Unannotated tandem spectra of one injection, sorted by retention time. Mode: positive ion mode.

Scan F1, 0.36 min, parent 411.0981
m/z	411.099	383.103	365.095	307.070	306.074	305.072	265.059	264.064	263.061	247.049	246.053	245.051	239.041	227.041	197.029	187.045	185.030	179.019	169.035	167.019	161.030	143.019	119.019	101.008	91.892	69.045
rel_int	135	65	41	56	151	756	63	185	746	78	201	1000	47	87	105	60	115	92	250	63	55	186	66	95	100	41

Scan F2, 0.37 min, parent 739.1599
m/z	732.117	726.374	579.944	572.136	464.498	457.521	457.395	397.132	397.043	376.961	337.022	319.010	295.011	278.003	277.001	234.990	228.979	216.980	210.970	198.969	197.767	193.039	186.969	174.969	142.055	83.954
rel_int	50	54	61	49	57	51	45	64	177	53	144	50	59	86	1000	52	100	73	65	154	45	44	61	80	43	42

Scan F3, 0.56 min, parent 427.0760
m/z	406.055	321.050	307.034	280.043	279.301	279.039	262.032	261.028	237.029	219.018	201.007	189.007	185.229	185.012	182.996	173.135	170.997	158.997	143.002	116.950	98.975	91.891	89.977
rel_int	49	292	85	89	51	658	108	1000	52	101	137	106	43	67	49	51	190	95	58	41	53	46	41

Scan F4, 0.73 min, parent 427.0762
m/z	418.182	348.920	325.776	321.050	308.772	307.033	293.880	279.039	262.031	261.028	254.320	234.075	219.018	201.007	200.167	194.997	189.007	185.012	170.997	158.996	148.882	123.991	112.845	84.912	62.030	53.084	50.015
rel_int	63	78	68	228	62	76	69	764	82	1000	66	63	146	126	67	97	95	79	213	116	54	52	56	63	48	45	53

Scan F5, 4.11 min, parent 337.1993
m/z	337.199	321.169	321.134	292.048	269.190	135.010	133.101	113.975	99.044	80.948	65.097	63.059	55.076
rel_int	1000	69	55	47	50	60	58	48	55	131	48	45	36

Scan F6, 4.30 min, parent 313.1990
m/z	313.199	295.227	246.831	237.942	221.111	186.037	181.810	180.164	160.138	149.024	121.101	113.096	110.104	97.065	95.085	91.054	90.977	85.101	81.070	69.070	67.055	66.094	54.959
rel_int	1000	93	64	74	60	106	52	51	58	77	78	102	52	61	84	66	65	70	72	66	57	53	50

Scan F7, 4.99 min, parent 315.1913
m/z	315.191	285.821	149.060	125.865	116.133	111.957	111.117	105.864	90.977	81.070	72.059	57.070
rel_int	1000	67	117	61	70	57	73	62	55	169	57	65

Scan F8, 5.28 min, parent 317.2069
m/z	317.207	256.264	171.130	113.060	91.891	74.097	69.070	68.986	51.999
rel_int	1000	76	69	125	90	102	83	77	63

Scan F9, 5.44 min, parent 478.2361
m/z	461.266	343.222	342.654	310.835	182.910	120.089	119.086	91.974	91.905	91.892	83.086	80.948	78.898	52.972	52.966
rel_int	69	122	60	65	59	75	1000	48	59	114	46	93	42	44	47

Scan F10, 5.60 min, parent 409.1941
m/z	342.210	341.207	236.128	235.144	191.154	149.024	91.891	90.977	80.948
rel_int	222	1000	61	59	247	60	54	123	91

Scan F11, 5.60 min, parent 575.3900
m/z	533.582	508.406	507.402	333.291	277.738	249.745	180.858	112.141	90.977
rel_int	65	351	1000	63	70	64	56	54	681

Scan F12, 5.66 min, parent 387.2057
m/z	387.206	341.200	304.188	303.184	286.177	285.174	267.163	168.053	131.002	112.991	56.965
rel_int	54	94	80	522	173	1000	245	109	68	62	44

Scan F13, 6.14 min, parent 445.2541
m/z	378.270	377.267	90.977
rel_int	239	1000	353

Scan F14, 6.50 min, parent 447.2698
m/z	407.104	399.740	380.286	379.283	215.129	207.937	180.877	167.059	160.067	91.892	90.977	66.019	57.993
rel_int	75	70	349	1000	62	64	56	63	61	80	386	61	52

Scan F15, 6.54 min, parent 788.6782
m/z	185.077	184.073	125.000	86.097
rel_int	101	1000	55	128

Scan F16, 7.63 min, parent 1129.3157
m/z	932.118	726.392	538.340	429.088	359.029	357.067	356.071	355.070	301.059	300.063	299.062	295.103	285.010	281.052	268.979	241.092	240.096	239.095	227.023	226.042	225.043	222.086	221.085	167.056	149.045	114.074	91.057	73.047
rel_int	64	67	67	197	437	140	247	604	72	169	918	83	322	230	63	94	134	1000	105	59	676	75	737	682	594	74	939	676

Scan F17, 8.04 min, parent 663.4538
m/z	607.392	552.332	551.329	496.270	495.266	440.207	439.204	384.144	383.141	328.082	327.078	307.110	251.047	147.117	91.892	91.054	57.070	55.029
rel_int	66	112	231	301	1000	223	728	158	684	88	513	50	61	109	63	43	732	42

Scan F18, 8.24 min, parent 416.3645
m/z	416.365	282.728	250.869	193.929	192.110	191.107	184.074	177.091	153.890	152.084	152.079	151.076	150.068	111.861	91.893	91.890	82.945	65.970
rel_int	520	48	46	41	79	275	51	73	41	69	120	1000	179	42	69	140	40	51

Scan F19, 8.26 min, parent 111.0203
m/z	107.001	105.003	100.024	98.007	97.010	89.002	88.004	87.004	86.993	68.982
rel_int	40	149	112	163	429	425	1000	160	82	42

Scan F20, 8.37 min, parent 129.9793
m/z	115.964	113.964	107.950	106.963	97.010	96.009	88.953	88.023	88.004	87.004	86.007	84.081	77.999
rel_int	46	630	42	94	55	55	613	53	137	1000	41	47	226

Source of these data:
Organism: Homo sapiens
Instrument: Q Exactive
This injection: material: human milk
Keywords: Human milk, Breastmilk
